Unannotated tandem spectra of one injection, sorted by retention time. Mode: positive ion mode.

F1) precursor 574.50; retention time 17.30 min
(104.1082 103),(184.0727 275),(227.2013 218),(228.2043 52),(313.2741 73),(496.3392 128),(499.2184 180),(500.2278 71),(518.3158 78),(523.2167 63),(525.2299 192),(526.2551 62),(534.2959 76),(551.3011 51),(552.3539 89),(553.3260 103),(555.2565 193),(557.3057 150),(558.2990 613),(559.2048 67),(559.2934 292),(559.4766 61),(560.2927 213),(561.3073 136),(562.3059 75),(563.3248 105),(565.3649 100),(566.3318 92),(567.3278 54),(568.3347 219),(569.2921 65),(569.3471 91),(570.3545 999),(571.2744 64),(571.3592 351),(572.3616 132)

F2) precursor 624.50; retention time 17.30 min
(227.2014 147),(355.0706 164),(534.2991 246),(535.3033 61),(557.1624 101),(558.1662 52),(605.3428 51),(606.3350 52),(608.2368 42),(608.3053 188),(609.3243 93),(609.3979 41),(610.1859 244),(610.3250 54),(611.1878 223),(612.1829 121),(613.1820 41),(614.1841 85),(614.3649 46),(615.4405 64),(616.1785 999),(617.1815 442),(618.1803 135),(619.1954 53),(620.2917 41),(622.9066 53)

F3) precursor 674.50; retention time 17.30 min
(177.1135 56),(184.0723 92),(227.2000 522),(228.2034 68),(355.0686 57),(429.0856 99),(475.2233 73),(534.2917 304),(535.3069 89),(610.1318 116),(611.1473 67),(614.1907 77),(615.1698 81),(616.1738 999),(617.1743 445),(618.1818 98),(638.1640 86),(644.9095 83),(651.3807 98),(653.4252 155),(653.9332 56),(654.1319 355),(654.4355 81),(655.1401 134),(655.2995 85),(657.3492 64),(658.3524 75),(659.2841 74),(660.4258 62),(661.2809 162),(662.2809 56),(666.9199 88),(667.4266 76),(672.1588 76)

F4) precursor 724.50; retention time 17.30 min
(184.0736 490),(227.1997 999),(228.2030 139),(387.1030 144),(534.2921 595),(535.3021 213),(584.3173 176),(616.1784 290),(617.1809 169),(655.1331 199),(656.1254 150),(673.1487 138),(699.2809 166),(701.1391 168),(701.2266 141),(701.5652 303),(702.4320 155),(703.5843 179),(705.4515 213),(707.9229 214),(708.4096 342),(709.3434 129),(710.4230 252),(710.9615 188),(711.3795 149),(711.4521 241),(716.4954 150),(719.4680 648),(719.9601 327),(720.4584 314),(722.4173 118)

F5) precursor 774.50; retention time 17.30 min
(184.0737 504),(227.1996 99),(534.2912 142),(616.1771 54),(737.4637 59),(753.4257 44),(754.9724 43),(755.4830 44),(758.5714 999),(759.2307 72),(759.5743 469),(760.2188 49),(760.5812 305),(761.5901 104),(762.4271 46),(762.5757 42),(763.4889 135),(763.9894 64),(766.4465 53),(770.5019 57)

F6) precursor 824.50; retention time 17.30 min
(184.0726 201),(227.1981 120),(475.2177 116),(518.3167 398),(519.3123 150),(534.2917 999),(535.2974 235),(616.1783 263),(617.1863 131),(761.4696 128),(763.4656 121),(800.5400 150),(801.4780 118),(803.5531 125),(804.5296 187),(806.5519 307),(807.4924 395),(808.4974 748),(809.4754 352),(809.6094 201),(810.5210 126),(810.6003 283),(811.6077 189),(812.6136 145),(814.5782 188),(816.4697 164),(817.3954 177),(817.9852 195),(818.3611 170),(818.4683 150),(818.9803 113),(819.3658 183),(820.5188 335),(821.5372 330),(822.4782 120),(822.5411 387)

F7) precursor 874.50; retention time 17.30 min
(475.2214 135),(518.3109 322),(534.2903 999),(535.2975 195),(536.2651 87),(536.2998 87),(544.5262 77),(584.3170 85),(604.4717 75),(616.1747 225),(617.1782 126),(648.4995 89),(664.4504 90),(676.4060 103),(850.5803 166),(851.5159 115),(852.5369 103),(853.0722 77),(853.4756 77),(854.4834 77),(855.9619 102),(856.5526 77),(857.4376 115),(858.0828 115),(859.5077 181),(860.5915 90),(862.4526 77),(864.5461 84),(866.4189 97),(867.4619 181),(868.4213 78),(870.4630 168),(871.4283 116),(871.5216 78),(872.4224 78),(872.5179 163)

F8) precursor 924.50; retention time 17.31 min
(304.2972 268),(518.3195 229),(519.3250 156),(534.2996 999),(535.3020 218),(536.2966 147),(584.3207 105),(585.3370 88),(616.1683 170),(694.3817 115),(750.3568 94),(762.3110 113),(794.3026 141),(816.3135 104),(886.2191 102),(901.5523 96),(902.3358 272),(905.4396 123),(905.9763 273),(906.4300 110),(907.0872 109),(907.4078 145),(908.2708 117),(908.5966 130),(909.5990 233),(910.5961 109),(911.2110 96),(911.4042 166),(915.4800 192),(915.8635 123),(916.4951 110),(917.7991 179),(918.4418 124),(918.7785 338),(922.0240 299),(922.4913 138)

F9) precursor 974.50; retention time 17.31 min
(475.2234 115),(496.3410 117),(518.3221 319),(534.2939 999),(535.2980 188),(536.2928 84),(558.3094 95),(584.3036 88),(607.2776 79),(616.1812 111),(617.1927 90),(828.2545 87),(951.5127 124),(951.9061 87),(952.4116 124),(953.9332 99),(955.5695 99),(957.5190 219),(958.1842 75),(959.5093 87),(960.2068 75),(960.3804 100),(960.9816 87),(963.5372 100),(964.2722 100),(964.5791 100),(966.2845 150),(966.5385 101),(967.3666 88),(967.6869 75),(967.8983 170),(968.5720 88),(970.1090 100),(971.5466 120),(972.4064 88),(972.9006 88)

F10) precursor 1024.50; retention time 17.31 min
(112.8969 83),(475.2305 95),(518.3280 209),(519.3256 110),(520.3431 73),(534.2963 999),(535.3001 287),(536.3018 191),(546.2886 85),(558.2914 75),(583.3044 66),(584.3157 83),(616.1781 170),(617.1736 119),(618.1567 119),(636.4454 87),(1000.7231 57),(1001.0448 57),(1001.5051 86),(1001.5850 216),(1002.5847 144),(1003.5922 159),(1004.4077 130),(1004.5822 72),(1005.4059 115),(1006.3510 58),(1006.5302 130),(1006.6467 109),(1008.5922 72),(1009.5851 138),(1011.6802 58),(1013.6755 109),(1014.6785 73),(1015.6548 58),(1016.5504 153),(1020.4221 58)

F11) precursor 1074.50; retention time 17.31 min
(387.0972 99),(475.2261 155),(518.3221 219),(534.2933 999),(535.2932 356),(536.2917 132),(558.2902 86),(616.1808 114),(958.1469 106),(998.0668 115),(1040.2266 117),(1052.4868 89),(1055.4445 207),(1055.6500 89),(1055.8712 118),(1056.6573 134),(1058.3828 112),(1059.6650 89),(1060.3730 89),(1060.5852 89),(1061.5974 104),(1062.5464 141),(1064.6771 163),(1065.7142 89),(1065.9125 112),(1066.5408 135),(1066.6646 90),(1068.5037 104),(1068.6298 150),(1068.6960 179),(1069.7473 89),(1070.5254 178),(1070.8777 90),(1071.7344 89)

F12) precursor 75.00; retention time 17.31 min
(52.9998 79),(53.0377 85),(59.0483 999),(60.0489 57),(60.0786 94),(61.0280 67),(69.0421 206),(70.0619 124)

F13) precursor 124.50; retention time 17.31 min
(57.0686 41),(58.0658 656),(59.0498 300),(59.0739 241),(65.0398 191),(69.0716 55),(70.0663 45),(72.0798 133),(73.0653 155),(77.0412 99),(83.0505 63),(91.0553 86),(93.0495 130),(97.0732 62),(106.0661 53),(107.0684 80),(108.0815 112),(109.0097 94),(117.0882 40),(118.0867 999),(119.0912 72),(120.0819 93),(121.0307 156),(121.0947 50),(122.0915 136)

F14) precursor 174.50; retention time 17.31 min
(55.0531 94),(65.0366 119),(91.0509 131),(102.0885 109),(105.0673 111),(107.0466 259),(111.0811 103),(112.8930 177),(115.0536 126),(117.0639 126),(119.0823 107),(120.0800 123),(121.0248 183),(122.0793 140),(123.1188 109),(133.0675 310),(135.0431 537),(135.1060 194),(141.0801 116),(145.0927 105),(149.0226 953),(150.0258 205),(151.1130 151),(152.1434 229),(156.0442 98),(156.0857 92),(157.0747 130),(158.0970 217),(158.1537 999),(159.1062 94),(161.0946 111),(163.0410 225),(163.1250 93),(168.1390 95),(170.0995 147),(171.1527 185)

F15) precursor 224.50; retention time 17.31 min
(57.0713 166),(73.0661 202),(77.0386 192),(91.0560 277),(93.0715 254),(95.0864 195),(105.0702 169),(123.0828 143),(129.0695 150),(131.0880 167),(141.0011 145),(144.0941 137),(149.0252 999),(155.0771 164),(159.0662 347),(163.0716 155),(165.0560 170),(165.1277 188),(169.0883 145),(173.0836 187),(177.0540 254),(177.1283 231),(203.0613 153),(203.1403 164),(205.0938 201),(205.1585 970),(206.1628 205),(207.1701 265),(209.1589 140),(213.1670 172),(214.0943 168),(217.1085 276),(219.1799 313),(220.1871 361),(221.1798 247),(222.1178 187)

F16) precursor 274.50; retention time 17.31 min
(149.0217 999),(150.0250 132),(205.0822 79),(223.1304 228),(224.1323 42),(256.2957 127),(265.1438 43)

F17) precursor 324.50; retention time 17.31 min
(58.0648 56),(91.0531 203),(212.2361 291),(213.2381 60),(304.2965 999),(305.3016 450),(306.3040 79)

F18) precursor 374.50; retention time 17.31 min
(59.0481 194),(85.0270 999),(105.0685 244),(112.8958 241),(129.0530 220),(133.0971 165),(149.0208 880),(150.0218 184),(167.0931 190),(199.9284 226),(237.2142 161),(249.1116 265),(249.1828 171),(253.1037 194),(259.1529 190),(266.9987 261),(295.2192 186),(296.2945 166),(325.2332 181),(327.2317 228),(333.2725 182),(339.2555 233),(349.2797 172),(352.2437 244),(354.2815 173),(355.0659 253),(355.1161 173),(358.1927 190),(359.2128 199),(363.1639 439),(363.2508 224),(365.1511 303),(365.2788 448),(367.2506 184),(371.1157 202),(371.3108 186)

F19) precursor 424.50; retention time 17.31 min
(105.0711 810),(112.8948 204),(121.0658 201),(147.0793 750),(179.1082 295),(185.1181 662),(191.1061 237),(221.0817 179),(240.1761 157),(295.1028 156),(349.2946 162),(361.2374 193),(365.2857 160),(375.2869 176),(379.2662 211),(393.2551 232),(397.3145 450),(399.2582 159),(400.3383 277),(401.3012 299),(403.2444 249),(405.1500 999),(405.2286 221),(406.1548 264),(407.1483 569),(407.2575 257),(408.3184 785),(409.3137 317),(410.2803 250),(415.3225 327),(419.3187 193),(421.2502 194),(422.2597 240),(422.3202 165)

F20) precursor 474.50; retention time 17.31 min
(125.0008 41),(184.0736 999),(185.0770 142)

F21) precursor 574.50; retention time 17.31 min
(104.1059 90),(184.0719 327),(227.1983 173),(313.2742 62),(496.3419 98),(499.2203 61),(500.2233 47),(518.3205 66),(525.2372 77),(533.2567 48),(535.3882 42),(551.3258 52),(552.3378 86),(553.3290 57),(555.2325 88),(556.2381 43),(557.3231 57),(557.4666 51),(558.2929 454),(559.3014 137),(559.4671 45),(560.2986 76),(561.3190 96),(561.4820 50),(562.3383 62),(563.3337 53),(565.3621 47),(566.3166 102),(567.2809 44),(567.3325 44),(568.3363 152),(569.3358 118),(570.2759 43),(570.3544 999),(571.3568 447),(572.3580 116)

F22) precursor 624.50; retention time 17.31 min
(221.0827 62),(227.1996 132),(355.0702 166),(356.0719 58),(357.0646 43),(534.2969 181),(535.3023 50),(549.2350 40),(557.1525 90),(558.1608 40),(605.3239 62),(606.3169 61),(607.3332 57),(608.3126 240),(609.3154 105),(609.3773 49),(610.1790 261),(611.1901 181),(612.1814 145),(613.1877 55),(614.1814 82),(615.1868 61),(615.4397 50),(616.1763 999),(616.3933 44),(617.1766 425),(617.4513 48),(618.1843 129)

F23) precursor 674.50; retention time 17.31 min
(184.0747 118),(227.2015 526),(228.2038 75),(341.0205 63),(355.0754 69),(429.0885 122),(430.0980 67),(534.2930 223),(535.3043 91),(579.1746 68),(610.1519 110),(616.1799 999),(617.1804 454),(618.1709 158),(644.9130 82),(645.4116 112),(652.3640 80),(653.4187 215),(653.9338 129),(654.1256 199),(654.4272 60),(655.1385 96),(659.2812 62),(660.4156 83),(661.2832 96),(661.3459 63),(661.4166 75),(663.3961 65),(666.9296 125),(667.4298 63),(669.3221 60),(672.1599 121)

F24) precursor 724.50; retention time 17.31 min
(133.0836 161),(184.0726 507),(227.1193 135),(227.1990 999),(389.0982 140),(475.2262 149),(534.2955 444),(535.3054 134),(608.3305 125),(616.1788 150),(655.1445 439),(656.1269 149),(673.1415 157),(701.3279 181),(701.3939 134),(701.5629 266),(702.3987 174),(703.2802 134),(705.4482 134),(707.4364 161),(708.3953 228),(710.4260 269),(710.9496 201),(711.4620 229),(714.4003 147),(715.3557 162),(715.4713 122),(717.3872 162),(718.3987 190),(719.3860 155),(719.4664 495),(719.9701 339),(720.4434 122),(720.4913 162),(721.3277 136),(722.4390 189)

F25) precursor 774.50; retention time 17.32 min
(184.0746 523),(227.2004 91),(534.2985 132),(616.1805 58),(745.4275 45),(751.4520 41),(752.4603 42),(753.5106 42),(754.9835 42),(755.4866 64),(758.2242 76),(758.5704 999),(759.2433 54),(759.5666 590),(760.2226 67),(760.5765 333),(761.5903 144),(762.4075 42),(762.5859 55),(763.5042 63),(763.9942 73),(764.5005 54),(770.5107 59)

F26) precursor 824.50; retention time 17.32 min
(184.0713 294),(518.3199 363),(534.2888 999),(535.2947 279),(536.2892 178),(616.1667 294),(632.4698 139),(763.4523 133),(788.4720 148),(801.3589 388),(801.5118 230),(802.3846 177),(802.4988 217),(804.5469 190),(806.4259 322),(806.5612 233),(807.5349 356),(808.0165 137),(808.4958 590),(808.5714 213),(809.4915 322),(810.4299 171),(810.5250 343),(810.6075 172),(812.2936 205),(812.5125 137),(813.4406 144),(818.2311 205),(818.3497 151),(819.3583 193),(819.5862 150),(820.1956 234),(820.5286 552),(821.5389 338),(822.5281 380)

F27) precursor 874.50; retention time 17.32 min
(304.3008 98),(475.2257 177),(518.3132 211),(534.2937 999),(535.2932 274),(536.2862 141),(537.3038 83),(538.2109 73),(558.3045 80),(584.2988 120),(613.4775 100),(616.1761 180),(617.1794 168),(654.1286 92),(673.4319 93),(678.4141 82),(714.3890 91),(796.5318 153),(851.5320 99),(852.0042 183),(854.4576 170),(855.4845 105),(858.2482 118),(859.3292 250),(861.2237 118),(861.4597 106),(862.5217 79),(863.5437 119),(864.5438 140),(865.3923 79),(866.4669 92),(868.4716 106),(868.5854 80),(871.5060 266),(872.3348 106),(872.4891 120)

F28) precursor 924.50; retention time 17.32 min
(304.2975 159),(475.2152 124),(518.3214 227),(534.2898 999),(535.2943 537),(536.3058 144),(604.2155 139),(616.1827 205),(617.1885 106),(618.4896 126),(708.3475 120),(766.2933 109),(856.3090 115),(892.2722 127),(896.1996 128),(901.5430 119),(902.6457 152),(904.4632 170),(907.2905 119),(907.4268 153),(908.4191 153),(909.0606 223),(909.3065 170),(909.6968 197),(911.4114 170),(913.5054 205),(915.0089 239),(915.5309 248),(916.3935 129),(917.4155 120),(917.5808 154),(918.2450 129),(918.7618 154),(922.3794 121),(922.5121 147),(924.5083 120)

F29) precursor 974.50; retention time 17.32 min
(336.6908 131),(387.0907 92),(496.3359 104),(518.3146 213),(534.2928 999),(535.2981 301),(536.2791 129),(616.1628 226),(617.1908 121),(674.4011 104),(692.3819 94),(696.3599 93),(712.3635 95),(951.6096 185),(953.5319 109),(953.6216 109),(954.6432 171),(956.5769 179),(962.1398 207),(964.6362 124),(966.0753 165),(967.3511 111),(968.5086 83),(969.5510 152)

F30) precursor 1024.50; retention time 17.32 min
(518.3223 215),(519.3192 104),(534.2908 999),(535.2940 195),(536.2979 119),(546.2874 79),(584.3073 110),(616.1806 278),(617.1728 169),(948.1838 158),(1001.1342 107),(1002.2515 107),(1002.5428 211),(1003.3159 167),(1003.5700 180),(1004.4007 108),(1004.5490 143),(1006.4778 108),(1007.0828 114),(1008.0630 139),(1008.5115 119),(1008.6134 191),(1009.8712 96),(1012.6169 96),(1013.6328 108),(1014.5074 84),(1014.6700 102),(1015.6602 205),(1016.4376 156),(1017.5540 157),(1017.9611 223),(1020.3184 96),(1021.8455 108),(1022.9047 84)

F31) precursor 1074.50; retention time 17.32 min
(518.3184 199),(520.3389 115),(534.2945 999),(535.2969 213),(536.2964 84),(546.3064 80),(558.2938 129),(584.3054 77),(585.3257 77),(616.1818 91),(944.1575 98),(960.1713 85),(1010.0857 87),(1050.6418 133),(1052.6843 112),(1053.5422 112),(1053.6101 89),(1054.6198 118),(1057.2070 103),(1058.4000 118),(1059.5961 148),(1061.5460 89),(1062.5260 97),(1063.5573 142),(1064.4689 89),(1065.5067 119),(1066.1230 90),(1066.3879 90),(1066.7068 97),(1067.5591 104),(1068.4867 135),(1068.7043 142),(1069.5179 119),(1069.6790 104),(1070.6805 119),(1072.6699 247)

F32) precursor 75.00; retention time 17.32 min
(51.0200 60),(53.0009 146),(53.0376 81),(56.0490 83),(59.0480 999),(60.0795 53),(61.0349 193),(69.0428 162),(72.0817 63)

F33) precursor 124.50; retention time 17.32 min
(58.0653 628),(59.0499 179),(59.0717 192),(60.0453 44),(65.0391 146),(67.0505 59),(70.0648 43),(72.0815 68),(73.0657 89),(77.0389 55),(79.0529 84),(80.0517 46),(86.0606 43),(91.0538 52),(93.0614 58),(106.0667 53),(107.0796 83),(108.0824 60),(109.0087 57),(114.0902 55),(118.0862 999),(119.0887 76),(121.0298 152),(121.0805 60),(122.0972 82)

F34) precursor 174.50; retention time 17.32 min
(55.0545 160),(57.0701 200),(58.0658 140),(65.0391 253),(67.0569 151),(73.0659 131),(77.0403 286),(79.0543 169),(91.0539 176),(93.0687 166),(102.0916 143),(103.0565 205),(105.0699 271),(107.0478 267),(107.0800 191),(115.0574 316),(117.0713 173),(131.0595 140),(132.0791 197),(133.0662 176),(135.0443 769),(135.1033 221),(136.0444 135),(146.0705 170),(149.0246 620),(150.0285 181),(151.1257 165),(158.0967 256),(158.1545 999),(161.1062 132),(162.1137 250),(163.0412 188),(163.1193 235),(170.0992 538),(172.1068 193),(172.1670 137)

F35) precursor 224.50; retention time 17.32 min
(57.0700 186),(73.0657 125),(77.0392 157),(81.0696 134),(91.0548 231),(93.0703 159),(95.0847 140),(119.0853 172),(121.0297 134),(128.0619 146),(129.0701 162),(141.0025 200),(145.1017 168),(149.0240 999),(150.0318 114),(155.0717 134),(158.0301 153),(159.0647 388),(165.0552 331),(165.1263 165),(169.1245 129),(173.0784 188),(177.0562 205),(177.1255 267),(181.0130 129),(203.1449 112),(205.1601 646),(206.1620 169),(207.1706 190),(211.2040 140),(214.0901 220),(217.1088 259),(219.1758 244),(220.1846 404),(221.0825 154),(222.1121 170)

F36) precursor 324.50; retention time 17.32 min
(58.0645 53),(91.0530 196),(212.2361 276),(213.2374 49),(304.2974 999),(305.3017 422),(306.3029 62)

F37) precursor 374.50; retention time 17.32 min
(85.0273 853),(105.0700 158),(112.8950 190),(114.8889 165),(115.0386 156),(129.0556 217),(133.0912 178),(135.1157 165),(145.0949 175),(149.0223 999),(209.1325 188),(211.1177 187),(296.2982 265),(318.2804 210),(319.2646 187),(327.2483 345),(339.2506 277),(340.2632 157),(341.0911 210),(349.2975 197),(351.1887 402),(355.0668 268),(358.2932 153),(359.2180 223),(361.1984 168),(363.1599 347),(363.2711 199),(365.1683 248),(365.2953 263),(366.2752 170),(367.2417 248),(368.3403 170),(369.1904 296),(369.2815 187),(371.1219 367),(372.3159 156)

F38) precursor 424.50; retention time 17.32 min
(105.0694 680),(112.8957 188),(121.0624 140),(147.0795 233),(149.0219 162),(171.1353 89),(179.1061 168),(191.1053 97),(221.1558 102),(299.1394 94),(335.2523 106),(355.2607 177),(375.3080 90),(388.2516 92),(392.2612 127),(397.3136 163),(398.2962 105),(399.3245 90),(400.3397 157),(403.2473 168),(404.2632 99),(405.1456 999),(406.1511 237),(407.1430 284),(408.1466 154),(408.3250 233),(409.1850 135),(409.3047 198),(411.2298 107),(413.2950 92),(415.3164 151),(416.2805 111),(419.2216 95),(421.2314 132),(421.2904 112),(422.3200 133)

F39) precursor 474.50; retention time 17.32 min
(124.9993 46),(184.0727 999),(185.0761 100)

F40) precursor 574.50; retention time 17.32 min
(104.1071 82),(184.0743 227),(227.2029 120),(313.2781 43),(339.2893 43),(496.3425 69),(499.2268 62),(518.3265 54),(525.2440 95),(552.3517 103),(553.3339 58),(555.2430 68),(556.2617 45),(557.2758 42),(557.3429 45),(558.2989 417),(559.2961 129),(559.4673 53),(560.2977 59),(561.3154 107),(562.3252 70),(563.3456 48),(565.3666 64),(567.3273 53),(568.3452 96),(569.3283 74),(570.3569 999),(571.3591 434),(572.3600 100)

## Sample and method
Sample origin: Homo sapiens
Instrument: TripleTOF 5600+
Method: SWATH positive mode
Material: serum
Clinical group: NASH without carcinoma
Data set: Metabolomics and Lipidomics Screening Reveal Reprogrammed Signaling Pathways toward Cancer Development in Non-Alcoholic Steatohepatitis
